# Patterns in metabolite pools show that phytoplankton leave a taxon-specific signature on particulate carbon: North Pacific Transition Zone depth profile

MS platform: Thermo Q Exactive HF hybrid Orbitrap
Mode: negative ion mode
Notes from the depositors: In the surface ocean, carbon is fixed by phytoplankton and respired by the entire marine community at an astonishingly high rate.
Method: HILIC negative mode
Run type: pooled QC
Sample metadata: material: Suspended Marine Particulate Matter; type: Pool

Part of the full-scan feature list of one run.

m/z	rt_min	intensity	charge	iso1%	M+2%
90.970	18.26	1.2e6	-	-	-
115.076	18.30	5.6e5	-	-	-
105.935	18.33	6.2e5	-	-	-
114.935	18.34	9.8e5	-	-	-
94.980	18.34	9.8e5	-	-	-
60.983	18.36	1.2e6	-	-	-
106.040	18.39	3.1e6	1	6	-
109.040	18.39	1.3e6	-	-	-
83.024	18.39	1.1e6	-	-	-
107.035	18.39	1.0e6	-	-	-
145.051	18.39	5.7e5	-	-	-
136.051	18.39	4.4e5	-	-	-
60.870	18.47	6.5e5	-	-	-
114.935	18.56	8.9e5	-	-	-
106.040	18.67	4.5e6	-	-	-
107.035	18.67	1.8e6	-	-	-
132.056	18.67	1.0e6	-	-	-
145.051	18.67	8.5e5	-	-	-
131.035	18.67	6.0e5	-	-	-
148.051	18.67	4.5e5	-	-	-
60.983	18.73	1.1e6	-	-	-
61.017	18.75	5.5e5	-	-	-
60.983	18.80	1.0e6	-	-	-
60.870	18.83	7.2e5	-	-	-
60.983	18.94	1.2e6	-	-	-
60.967	18.95	7.2e5	-	-	-
145.051	18.95	6.5e5	-	-	-
96.959	19.00	1.6e6	-	-	-
60.957	19.00	4.3e5	-	-	-
60.983	19.05	1.1e6	-	-	-
60.982	19.09	1.1e6	-	-	-
60.870	19.09	7.5e5	-	-	-
96.959	19.13	1.7e6	-	-	-
109.040	19.17	9.2e5	-	-	-
60.983	19.20	1.1e6	-	-	-
148.051	19.22	5.3e5	-	-	-
136.051	19.22	4.5e5	-	-	-
107.035	19.23	1.3e6	-	-	-
132.056	19.23	7.2e5	-	-	-
145.051	19.23	5.8e5	-	-	-
60.870	19.27	7.2e5	-	-	-
83.024	19.28	1.3e6	-	-	-
68.013	19.28	5.8e5	-	-	-
114.935	19.30	9.6e5	-	-	-
238.892	19.33	7.6e5	-	-	-
61.017	19.34	6.2e5	-	-	-
60.870	19.39	7.3e5	-	-	-
60.983	19.41	1.2e6	-	-	-
60.948	19.52	4.5e5	-	-	-
60.983	19.55	1.1e6	-	-	-
107.035	19.67	1.4e6	-	-	-
83.024	19.67	1.3e6	-	-	-
60.870	19.67	7.3e5	-	-	-
136.051	19.67	4.6e5	-	-	-
82.029	19.67	4.3e5	-	-	-
61.017	19.72	7.2e5	-	-	-
106.040	19.75	4.0e6	-	-	-
107.035	19.75	1.2e6	-	-	-
92.024	19.75	5.4e5	-	-	-
136.051	19.75	4.7e5	-	-	-
60.983	19.77	1.1e6	-	-	-
60.870	19.78	7.9e5	-	-	-
61.002	19.78	6.5e5	-	-	-
60.983	19.86	1.1e6	-	-	-
60.870	20.05	6.5e5	-	-	-
60.967	20.06	8.9e5	-	-	-
60.983	20.13	1.2e6	-	-	-
61.001	20.16	1.1e6	-	-	-
107.035	20.19	1.5e6	-	-	-
145.051	20.19	6.2e5	-	-	-
92.024	20.19	5.8e5	-	-	-
82.029	20.19	5.5e5	-	-	-
60.983	20.21	1.3e6	-	-	-
61.001	20.25	7.3e5	-	-	-
83.024	20.32	1.4e6	-	-	-
115.076	20.39	6.1e5	-	-	-
60.983	20.47	1.1e6	-	-	-
60.983	20.55	1.2e6	-	-	-
60.870	20.58	8.2e5	-	-	-
60.967	20.61	9.7e5	-	-	-
60.982	20.61	7.5e5	-	-	-
60.870	20.63	7.4e5	-	-	-
60.983	20.68	1.2e6	-	-	-
90.970	20.69	1.5e6	-	-	-
105.935	20.69	4.8e5	-	-	-
60.870	20.93	7.7e5	-	-	-
145.051	20.97	6.9e5	-	-	-
60.983	21.04	1.2e6	-	-	-
60.967	21.04	6.9e5	-	-	-
156.943	21.05	6.3e5	-	-	-
91.029	21.10	7.0e5	-	-	-
163.062	21.11	4.2e5	-	-	-
60.870	21.13	7.7e5	-	-	-
60.983	21.19	1.2e6	-	-	-
61.002	21.19	5.7e5	-	-	-
83.024	21.21	1.5e6	-	-	-
68.013	21.21	6.1e5	-	-	-
106.040	21.38	4.3e6	-	-	-
109.040	21.38	1.7e6	-	-	-
107.035	21.38	1.5e6	-	-	-
145.051	21.38	5.7e5	-	-	-
92.024	21.38	5.6e5	-	-	-
136.051	21.38	5.5e5	-	-	-
148.051	21.38	5.1e5	-	-	-
134.035	21.38	4.8e5	-	-	-
122.035	21.38	4.3e5	-	-	-
60.983	21.43	1.2e6	-	-	-
61.017	21.55	6.6e5	-	-	-
61.001	21.58	1.3e6	-	-	-
60.870	21.60	7.1e5	-	-	-
222.915	21.64	6.2e5	-	-	-
60.983	21.68	1.2e6	-	-	-
162.960	21.77	5.6e5	-	-	-
114.935	21.90	7.7e5	-	-	-
60.983	21.91	1.2e6	-	-	-
60.967	21.91	8.1e5	-	-	-
60.870	21.91	7.1e5	-	-	-
156.012	21.94	1.7e6	1	13	-
61.018	21.94	4.8e5	-	-	-
106.040	21.97	7.0e7	-	-	-
83.024	21.97	3.5e7	-	-	-
109.040	21.97	2.5e7	-	-	-
68.013	21.97	1.7e7	-	-	-
91.029	21.97	1.4e7	-	-	-
92.024	21.97	1.3e7	-	-	-
65.013	21.97	1.1e7	-	-	-
95.024	21.97	8.0e6	-	-	-
65.997	21.97	8.0e6	-	-	-
82.029	21.97	6.8e6	-	-	-
98.024	21.97	6.3e6	-	-	-
111.019	21.97	4.8e6	-	-	-
97.040	21.97	4.7e6	-	-	-
99.019	21.97	4.5e6	-	-	-
86.024	21.97	4.4e6	-	-	-
96.008	21.97	4.3e6	-	-	-
113.035	21.97	3.7e6	-	-	-
74.024	21.97	3.6e6	-	-	-
81.045	21.97	3.4e6	-	-	-
82.040	21.97	3.2e6	-	-	-
61.987	21.97	2.4e6	-	-	-
117.020	21.97	2.3e6	-	-	-
72.992	21.97	2.2e6	-	-	-
114.019	21.97	2.1e6	-	-	-
75.008	21.97	1.8e6	-	-	-
84.008	21.97	1.5e6	-	-	-
214.072	21.97	1.3e6	-	-	-
87.008	21.97	9.3e5	-	-	-
121.028	21.97	8.8e5	-	-	-
100.039	21.97	8.6e5	-	-	-
101.035	21.97	7.0e5	-	-	-
101.023	21.97	5.3e5	-	-	-
138.019	21.97	4.3e5	-	-	-
